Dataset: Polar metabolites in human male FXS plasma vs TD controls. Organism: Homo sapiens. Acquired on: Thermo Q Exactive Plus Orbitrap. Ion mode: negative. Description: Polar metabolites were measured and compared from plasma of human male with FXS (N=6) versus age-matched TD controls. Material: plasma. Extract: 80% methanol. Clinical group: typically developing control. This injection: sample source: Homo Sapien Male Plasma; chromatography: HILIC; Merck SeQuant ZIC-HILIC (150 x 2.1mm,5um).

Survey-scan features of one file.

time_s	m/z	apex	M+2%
485	187.072	5.1e5	-
485	548.173	2.6e5	-
485	94.976	2.1e5	-
485	112.039	1.9e5	-
485	96.055	1.3e5	-
485	305.099	8.6e4	-
485	327.068	7.9e4	-
485	408.899	7.0e4	-
486	367.082	3.3e5	-
487	118.040	7.5e5	-
487	133.051	4.9e5	-
487	145.055	4.4e5	-
487	125.034	3.9e5	-
487	107.043	3.8e5	-
487	343.046	3.1e5	-
487	177.077	2.4e5	-
487	173.082	2.3e5	-
487	151.050	2.2e5	-
487	158.046	2.2e5	-
487	146.071	2.1e5	-
487	201.077	2.1e5	-
487	147.067	2.0e5	-
487	108.038	1.9e5	-
487	346.056	1.6e5	-
487	138.066	1.5e5	-
487	134.071	1.4e5	-
487	212.094	1.4e5	-
487	252.100	1.4e5	-
487	166.061	1.3e5	-
487	142.040	1.2e5	-
487	199.061	1.2e5	-
487	185.082	1.1e5	-
487	120.019	1.1e5	-
487	138.030	1.0e5	-
487	205.072	1.0e5	-
487	204.088	9.4e4	-
487	135.019	9.3e4	-
487	175.024	9.2e4	-
487	294.179	9.2e4	-
487	165.077	8.6e4	-
487	135.066	8.4e4	-
487	356.150	8.1e4	-
487	221.104	7.1e4	-
487	341.009	7.0e4	-
488	123.008	2.8e5	-
488	99.044	2.7e5	-
488	191.056	2.7e5	-
488	383.100	2.6e5	103
488	403.103	2.5e5	-
488	84.044	2.1e5	-
488	171.018	1.3e5	-
488	239.064	9.6e4	-
488	164.071	9.2e4	-
488	383.051	7.9e4	-
488	234.025	7.8e4	-
488	382.104	6.6e4	-
488	304.071	5.6e5	-
490	167.043	4.7e5	-
490	101.071	4.1e5	-
490	460.026	1.4e5	-
490	175.072	1.2e5	-
490	185.111	9.9e4	-
490	78.973	8.2e4	-
490	382.048	6.1e5	-
490	335.095	1.4e5	-
490	481.165	1.2e5	-
491	165.018	8.1e5	-
491	121.028	6.1e5	-
491	146.058	5.4e5	-
491	170.045	4.7e5	-
491	286.060	4.7e5	10
491	166.017	4.4e5	-
491	200.056	2.8e5	-
491	397.005	2.4e5	-
491	125.003	2.3e5	-
491	238.128	1.5e5	-
491	378.994	1.3e5	-
491	459.170	1.1e5	-
491	146.024	1.1e5	-
491	136.039	8.9e4	-
491	475.147	8.3e4	-
491	286.978	6.9e4	-
491	418.001	6.7e4	-
491	432.130	1.7e5	-
492	271.004	8.0e5	9
492	125.006	5.7e5	-
492	145.055	4.5e5	-
492	218.067	1.5e5	-
492	320.027	1.4e5	-
492	146.066	1.3e5	-
492	460.110	1.3e5	-
492	145.044	1.2e5	-
492	249.022	9.1e4	-
492	438.115	7.8e4	-
492	436.113	7.3e4	-
493	290.088	2.4e5	-
493	439.055	6.7e4	-
494	144.029	2.3e5	-
494	126.018	2.1e5	-
494	259.057	1.1e5	-
